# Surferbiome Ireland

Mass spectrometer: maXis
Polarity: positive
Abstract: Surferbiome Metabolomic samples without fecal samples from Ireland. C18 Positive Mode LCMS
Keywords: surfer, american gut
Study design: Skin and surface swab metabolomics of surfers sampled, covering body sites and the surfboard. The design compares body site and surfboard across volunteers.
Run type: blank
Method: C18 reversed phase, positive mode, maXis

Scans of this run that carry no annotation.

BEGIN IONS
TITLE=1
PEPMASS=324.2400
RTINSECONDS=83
115.075 32
117.091 32
121.010 26
137.005 65
153.005 21
163.034 31
171.014 18
221.105 18
223.111 24
239.116 19
265.099 22
267.103 34
282.116 20
307.078 17
307.211 100
308.206 50
309.172 17
309.226 37
END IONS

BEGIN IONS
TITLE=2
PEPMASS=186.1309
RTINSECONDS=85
99.065 19
101.040 27
121.102 14
144.004 18
145.108 20
146.104 26
146.874 10
149.093 13
162.053 31
162.993 23
163.116 100
164.114 30
165.124 18
181.079 23
181.128 49
181.952 13
182.129 16
186.130 59
END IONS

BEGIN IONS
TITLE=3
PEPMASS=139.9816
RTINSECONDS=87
82.025 59
97.959 36
98.983 26
116.967 29
134.971 24
139.981 100
END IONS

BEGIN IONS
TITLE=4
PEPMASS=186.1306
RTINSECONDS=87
84.052 32
86.098 34
99.070 27
100.069 29
120.980 25
127.083 32
143.085 30
143.959 26
145.101 28
152.978 35
162.006 28
163.116 100
166.096 28
167.069 32
169.032 29
181.126 59
182.129 30
186.134 71
END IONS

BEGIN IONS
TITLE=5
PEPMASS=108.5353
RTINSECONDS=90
86.721 4
87.006 43
97.260 33
98.010 51
98.514 100
END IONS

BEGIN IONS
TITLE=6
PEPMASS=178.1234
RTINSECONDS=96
91.052 23
100.076 13
101.060 29
119.048 29
149.040 37
158.993 15
159.128 34
178.122 100
END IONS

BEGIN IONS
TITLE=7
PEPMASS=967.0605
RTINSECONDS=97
162.038 29
250.121 22
320.921 22
407.128 35
417.854 33
431.929 26
551.949 27
561.248 25
657.973 24
677.976 26
695.973 21
732.026 22
770.009 29
852.161 21
868.035 23
922.004 100
922.084 28
923.018 29
END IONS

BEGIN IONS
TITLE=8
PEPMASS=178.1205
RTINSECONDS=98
95.018 35
119.048 26
137.083 34
150.013 34
159.043 28
159.967 39
178.123 100
END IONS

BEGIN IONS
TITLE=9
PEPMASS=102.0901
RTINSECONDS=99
79.017 100
84.957 36
88.021 50
97.027 60
102.087 90
END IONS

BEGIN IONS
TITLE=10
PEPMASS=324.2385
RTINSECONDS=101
117.089 20
153.005 45
171.020 19
173.159 27
175.129 18
179.142 22
217.889 30
221.099 17
223.117 25
224.130 18
239.100 44
240.113 51
263.125 23
277.093 21
285.283 23
307.212 100
308.223 40
309.228 25
END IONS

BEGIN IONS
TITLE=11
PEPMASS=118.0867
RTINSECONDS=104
101.114 15
101.128 7
118.085 100
END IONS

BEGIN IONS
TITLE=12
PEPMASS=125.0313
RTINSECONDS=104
84.958 100
106.992 57
END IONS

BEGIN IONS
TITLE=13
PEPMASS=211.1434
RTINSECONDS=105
89.058 46
98.061 49
105.031 31
116.945 26
135.984 28
139.977 41
147.991 49
149.062 100
154.074 20
175.029 38
184.090 58
184.152 52
189.997 36
193.141 50
195.119 47
195.147 42
199.023 31
211.140 41
END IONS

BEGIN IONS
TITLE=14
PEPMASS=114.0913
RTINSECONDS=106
86.057 16
114.090 100
END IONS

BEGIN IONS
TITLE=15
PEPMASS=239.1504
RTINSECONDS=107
130.905 5
181.087 100
181.180 8
188.927 30
205.765 5
END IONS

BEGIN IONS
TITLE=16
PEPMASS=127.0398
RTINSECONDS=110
85.031 19
101.032 29
116.896 6
116.954 10
127.039 100
END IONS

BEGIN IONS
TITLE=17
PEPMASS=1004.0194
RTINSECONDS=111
84.079 46
198.054 48
223.084 42
264.135 53
383.025 46
424.074 42
550.096 44
564.002 36
565.958 44
777.290 51
823.941 38
851.616 44
900.904 49
923.007 55
943.983 100
944.999 50
945.065 38
945.976 42
END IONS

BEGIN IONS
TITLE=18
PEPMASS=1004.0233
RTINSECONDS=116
268.899 32
362.918 50
391.042 39
512.949 37
526.923 47
599.107 33
627.859 37
685.926 55
695.538 57
700.791 42
701.422 39
911.916 36
925.811 45
929.940 53
943.991 100
944.167 35
945.006 62
948.968 34
END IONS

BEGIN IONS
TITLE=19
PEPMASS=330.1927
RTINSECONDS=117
112.078 43
140.995 53
149.063 100
171.015 80
181.052 60
219.041 40
223.113 46
241.100 66
242.782 36
264.303 59
273.111 36
297.135 36
301.140 48
307.206 46
311.315 47
314.092 54
314.187 39
323.161 56
END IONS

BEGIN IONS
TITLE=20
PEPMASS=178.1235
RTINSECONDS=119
100.998 100
118.087 62
119.087 97
140.981 97
143.068 88
150.010 66
153.978 77
158.970 86
170.857 71
175.229 66
END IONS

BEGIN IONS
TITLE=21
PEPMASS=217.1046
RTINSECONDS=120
90.976 19
139.118 28
141.009 25
144.077 29
145.084 19
155.104 12
156.959 28
158.017 18
165.091 15
167.172 6
172.952 17
188.125 17
190.058 15
217.105 100
END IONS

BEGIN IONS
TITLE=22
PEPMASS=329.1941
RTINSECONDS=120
84.041 44
86.989 40
106.050 38
185.133 56
205.082 43
213.107 43
213.155 35
283.125 35
287.952 47
289.039 40
289.202 35
291.010 46
300.141 49
307.211 49
307.227 46
325.969 54
327.190 34
329.196 100
END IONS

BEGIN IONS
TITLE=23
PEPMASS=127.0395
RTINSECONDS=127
91.863 12
109.031 100
END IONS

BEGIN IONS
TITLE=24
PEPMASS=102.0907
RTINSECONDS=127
79.021 72
84.967 33
88.020 48
97.029 41
102.088 100
END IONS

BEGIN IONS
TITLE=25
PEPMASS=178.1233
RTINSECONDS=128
76.051 3
132.007 29
149.025 23
160.095 27
178.125 100
END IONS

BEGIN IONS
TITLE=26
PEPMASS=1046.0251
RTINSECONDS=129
97.017 58
122.069 44
125.032 55
129.052 100
150.054 36
175.034 42
299.153 44
328.014 38
406.931 47
532.224 47
616.766 52
617.136 44
625.182 39
650.235 54
709.240 42
718.674 47
734.890 42
807.212 48
END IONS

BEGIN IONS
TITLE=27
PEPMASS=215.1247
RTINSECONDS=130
181.119 30
187.131 36
203.025 51
215.121 100
END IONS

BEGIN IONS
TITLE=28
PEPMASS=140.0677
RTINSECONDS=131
82.023 49
96.075 71
111.020 73
117.050 100
121.072 49
131.978 65
140.065 55
END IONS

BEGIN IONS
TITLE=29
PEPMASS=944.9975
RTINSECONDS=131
140.060 67
334.955 52
430.051 68
457.850 52
472.006 54
510.192 52
580.258 53
587.260 61
596.012 58
603.860 87
621.172 79
739.688 60
758.966 52
763.469 68
820.532 100
878.020 52
883.807 58
944.987 56
END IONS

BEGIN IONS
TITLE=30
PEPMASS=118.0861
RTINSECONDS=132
100.073 15
118.087 100
END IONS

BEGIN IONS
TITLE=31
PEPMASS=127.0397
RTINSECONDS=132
84.960 22
109.037 22
125.141 13
127.038 100
END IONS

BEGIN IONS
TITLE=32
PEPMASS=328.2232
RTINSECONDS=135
116.071 56
117.076 53
144.042 47
185.157 100
218.967 54
221.102 53
229.150 47
242.113 48
245.141 59
246.999 43
251.049 47
265.073 45
265.108 41
267.142 65
281.122 53
309.231 44
326.162 67
326.209 48
END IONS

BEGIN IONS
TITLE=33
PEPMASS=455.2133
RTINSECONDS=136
209.104 14
213.091 15
215.140 100
216.147 23
233.071 12
246.116 11
250.121 11
253.091 16
310.134 12
338.129 26
346.839 12
362.149 12
418.956 11
422.164 13
437.202 14
440.210 22
453.191 12
455.209 37
END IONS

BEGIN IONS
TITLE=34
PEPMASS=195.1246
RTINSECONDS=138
134.088 45
136.070 34
140.948 20
150.063 36
152.077 29
166.027 37
166.114 40
170.981 53
176.970 40
177.101 47
179.091 29
195.125 100
END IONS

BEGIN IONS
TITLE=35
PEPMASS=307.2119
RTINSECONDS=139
101.062 17
108.045 15
121.012 19
137.009 15
139.003 18
153.007 18
154.943 14
156.017 15
171.021 19
172.017 16
223.121 17
239.120 35
240.113 14
247.240 17
262.159 20
263.102 16
305.158 20
307.212 100
END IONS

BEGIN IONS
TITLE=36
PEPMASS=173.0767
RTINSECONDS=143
90.102 27
114.087 23
130.086 22
132.004 21
136.121 29
137.092 12
148.979 6
150.009 21
155.109 22
171.096 18
173.080 100
END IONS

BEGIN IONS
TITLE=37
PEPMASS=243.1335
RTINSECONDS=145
86.098 28
88.077 22
127.119 24
130.086 30
132.101 30
140.972 25
141.061 24
142.956 21
157.084 31
185.100 15
197.132 46
200.136 20
221.008 28
225.117 8
233.123 22
241.204 7
243.134 100
END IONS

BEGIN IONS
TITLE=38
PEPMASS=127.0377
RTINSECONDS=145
82.073 42
84.967 28
91.126 4
99.096 39
109.025 37
111.050 42
127.038 100
END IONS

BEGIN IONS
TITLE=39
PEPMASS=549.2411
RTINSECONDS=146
101.071 41
128.075 46
207.110 39
211.144 38
212.066 46
225.108 42
229.153 100
235.051 34
241.081 42
254.983 44
258.101 36
360.245 34
360.993 37
400.898 41
461.242 39
501.657 35
527.995 39
549.246 43
END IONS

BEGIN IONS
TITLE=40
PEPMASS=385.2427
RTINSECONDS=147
112.074 14
120.085 14
127.084 14
129.106 20
144.121 18
155.079 14
184.119 15
215.138 100
216.144 27
229.155 21
237.201 15
264.090 14
272.166 14
327.715 17
364.851 14
371.230 16
383.063 15
385.247 63
END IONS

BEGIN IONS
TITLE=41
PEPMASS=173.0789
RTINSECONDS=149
99.080 44
128.107 53
130.067 59
132.098 57
150.016 40
151.027 48
155.104 48
167.949 44
173.079 100
END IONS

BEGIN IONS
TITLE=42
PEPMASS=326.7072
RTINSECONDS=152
88.044 52
89.065 60
115.078 55
117.091 63
147.079 57
185.166 71
197.130 54
201.011 51
223.120 54
225.114 51
227.101 47
239.125 59
244.135 100
248.179 49
267.077 57
270.159 46
311.133 47
311.182 47
END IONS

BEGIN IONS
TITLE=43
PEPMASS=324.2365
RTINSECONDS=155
76.047 52
86.107 58
133.086 44
155.013 38
171.018 36
185.005 57
185.165 44
213.179 38
223.122 33
236.091 51
239.134 45
244.125 37
263.102 53
294.178 50
307.208 92
308.213 100
322.093 70
322.228 36
END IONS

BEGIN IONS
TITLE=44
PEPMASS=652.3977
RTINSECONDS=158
149.057 34
169.133 42
190.151 46
197.120 34
219.097 38
233.090 31
244.131 100
256.076 35
294.138 34
381.179 37
440.253 52
473.710 34
483.683 54
555.124 32
563.190 43
583.173 36
593.748 38
652.401 67
END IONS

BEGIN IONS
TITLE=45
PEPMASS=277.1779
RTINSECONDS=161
86.096 68
87.099 53
106.085 58
137.053 40
149.025 61
189.110 60
215.128 49
218.124 62
219.208 42
230.110 40
231.115 66
231.998 33
233.135 100
237.113 56
238.041 36
240.159 35
258.175 81
262.091 52
END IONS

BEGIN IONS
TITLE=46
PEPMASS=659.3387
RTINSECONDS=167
143.116 12
169.131 16
171.119 16
205.902 16
209.095 18
218.136 17
219.141 12
245.114 100
246.119 16
278.114 14
389.125 14
415.237 14
489.229 15
573.583 12
630.641 12
639.096 12
648.837 12
659.347 52
END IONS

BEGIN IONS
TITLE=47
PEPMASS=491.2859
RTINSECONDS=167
118.087 21
154.061 14
221.158 19
226.856 17
229.155 100
230.160 30
235.143 14
235.927 17
245.119 17
280.146 19
304.839 16
361.197 16
410.230 15
428.922 15
437.075 16
438.164 15
439.084 15
459.706 14
END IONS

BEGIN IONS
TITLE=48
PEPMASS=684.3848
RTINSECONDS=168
148.110 45
159.096 42
201.917 50
213.083 50
230.113 72
231.116 43
243.133 100
244.134 47
250.917 48
307.124 53
328.216 43
425.151 51
455.281 53
488.020 47
585.720 56
629.234 45
681.310 45
684.387 96
END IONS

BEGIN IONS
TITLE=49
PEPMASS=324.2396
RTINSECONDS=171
115.083 57
122.128 37
131.067 50
132.102 47
171.018 54
173.151 60
186.078 60
205.099 36
224.118 45
232.983 45
239.113 43
249.223 50
265.261 35
285.048 41
306.038 39
307.211 100
308.229 51
309.221 40
END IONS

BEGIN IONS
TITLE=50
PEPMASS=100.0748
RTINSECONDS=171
98.985 17
99.531 31
100.075 100
100.113 16
END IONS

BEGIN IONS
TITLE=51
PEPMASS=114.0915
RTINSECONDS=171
85.064 9
114.092 100
END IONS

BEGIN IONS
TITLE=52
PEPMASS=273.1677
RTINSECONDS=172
129.051 17
134.042 3
161.052 22
162.025 29
191.829 7
212.958 27
214.112 10
214.997 4
215.134 14
220.222 14
220.951 14
234.119 19
242.110 22
254.073 29
270.983 3
273.170 100
END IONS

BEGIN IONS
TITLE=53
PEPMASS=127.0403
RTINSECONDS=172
84.962 33
109.029 58
112.070 5
127.039 100
END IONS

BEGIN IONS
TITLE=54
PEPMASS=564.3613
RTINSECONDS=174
133.098 38
157.131 33
214.109 36
215.134 38
277.123 37
309.179 60
419.107 37
433.062 32
442.223 35
448.654 36
460.282 41
482.176 32
487.011 39
491.218 32
538.507 33
547.341 35
559.785 41
564.354 100
END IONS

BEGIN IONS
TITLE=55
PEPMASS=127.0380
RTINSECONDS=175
81.070 29
109.108 23
127.038 100
END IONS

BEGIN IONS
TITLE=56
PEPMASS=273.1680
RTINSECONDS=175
109.073 27
140.064 17
145.046 29
166.974 22
166.994 15
185.133 23
195.197 23
207.961 12
236.076 9
236.122 31
255.151 9
256.133 13
273.166 100
END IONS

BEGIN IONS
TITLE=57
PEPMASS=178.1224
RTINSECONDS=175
119.055 40
120.077 33
126.994 35
142.088 60
149.913 39
150.010 34
158.968 39
178.125 100
END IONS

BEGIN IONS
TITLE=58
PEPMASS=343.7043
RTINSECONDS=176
129.049 87
133.034 80
139.097 61
163.077 79
175.037 74
179.185 80
186.135 74
201.006 73
214.004 94
227.122 84
229.149 86
249.044 94
251.147 89
276.128 73
278.157 91
298.020 74
304.021 100
312.214 64
END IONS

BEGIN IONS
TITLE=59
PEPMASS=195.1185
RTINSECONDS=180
89.059 100
96.903 6
111.965 32
113.070 39
133.024 44
133.084 49
133.102 23
136.068 48
139.010 6
151.103 69
154.971 57
161.100 54
177.049 34
177.110 46
179.089 17
179.131 52
END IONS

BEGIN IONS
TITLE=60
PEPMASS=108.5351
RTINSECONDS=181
87.000 98
89.928 67
97.998 66
98.016 100
END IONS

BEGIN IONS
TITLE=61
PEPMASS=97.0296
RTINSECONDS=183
96.046 100
97.074 50
END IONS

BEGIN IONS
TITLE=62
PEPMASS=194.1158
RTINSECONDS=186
99.078 7
137.102 38
153.973 52
162.805 34
169.979 76
170.971 59
177.073 37
179.087 100
194.118 64
END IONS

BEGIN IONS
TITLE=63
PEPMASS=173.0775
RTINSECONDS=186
86.969 33
143.997 47
150.013 46
168.955 43
169.017 5
173.075 100
END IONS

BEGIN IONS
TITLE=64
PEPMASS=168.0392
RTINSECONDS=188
82.976 6
83.069 70
85.888 11
123.079 54
125.989 37
143.994 36
151.098 100
154.968 79
162.015 50
164.045 59
END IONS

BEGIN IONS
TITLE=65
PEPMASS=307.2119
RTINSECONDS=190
84.960 28
121.012 25
121.102 23
137.009 46
143.999 28
149.013 24
153.002 28
171.017 70
180.974 27
190.025 19
195.089 19
221.072 20
221.099 23
223.118 20
239.109 45
264.911 20
274.130 25
307.210 100
END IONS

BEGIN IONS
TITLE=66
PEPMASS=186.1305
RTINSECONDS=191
95.013 7
125.033 17
127.091 21
128.084 7
143.996 9
144.960 8
145.104 28
159.969 8
161.015 10
162.005 9
163.116 100
163.954 7
163.984 8
164.116 20
165.119 9
181.125 14
181.952 7
186.133 69
END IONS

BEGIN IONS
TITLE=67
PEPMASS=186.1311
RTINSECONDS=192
75.025 30
77.002 37
79.019 30
100.073 21
102.108 21
107.099 17
116.057 20
127.094 25
139.068 19
144.001 21
145.105 48
162.912 21
163.113 100
164.116 42
165.121 19
169.086 26
181.127 88
186.128 67
END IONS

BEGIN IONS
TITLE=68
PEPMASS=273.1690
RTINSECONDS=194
99.944 5
119.011 50
120.059 60
124.113 70
132.102 100
145.048 66
148.986 47
169.154 53
199.130 47
205.039 37
231.127 41
232.049 16
244.957 38
245.072 34
255.024 31
255.163 33
END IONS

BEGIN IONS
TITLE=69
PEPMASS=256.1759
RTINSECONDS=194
83.085 50
98.059 47
113.061 47
141.120 44
165.093 41
179.027 53
195.962 30
237.168 35
239.149 100
END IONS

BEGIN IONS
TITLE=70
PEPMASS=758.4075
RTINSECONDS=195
185.070 35
195.081 32
219.120 41
227.102 65
244.129 34
258.106 35
343.895 34
344.179 100
345.190 60
368.246 40
379.028 34
390.110 32
392.135 33
479.212 56
628.865 42
705.339 34
710.708 32
758.417 60
END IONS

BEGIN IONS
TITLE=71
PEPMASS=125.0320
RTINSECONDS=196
97.105 54
102.968 56
108.045 53
123.031 61
125.033 100
END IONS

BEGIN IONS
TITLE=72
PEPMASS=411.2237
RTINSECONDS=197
169.132 82
189.083 62
215.140 72
223.078 58
226.156 52
241.080 76
254.139 85
272.162 100
283.185 53
292.187 51
298.847 57
304.156 54
305.241 53
310.208 50
320.131 47
338.130 60
393.218 52
395.666 53
END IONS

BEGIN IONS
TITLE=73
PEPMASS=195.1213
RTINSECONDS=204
80.950 100
101.102 70
110.009 69
134.010 37
151.100 70
167.974 64
169.131 81
170.986 49
177.152 64
179.094 97
195.121 53
END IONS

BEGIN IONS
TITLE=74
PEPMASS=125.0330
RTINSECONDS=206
102.972 100
END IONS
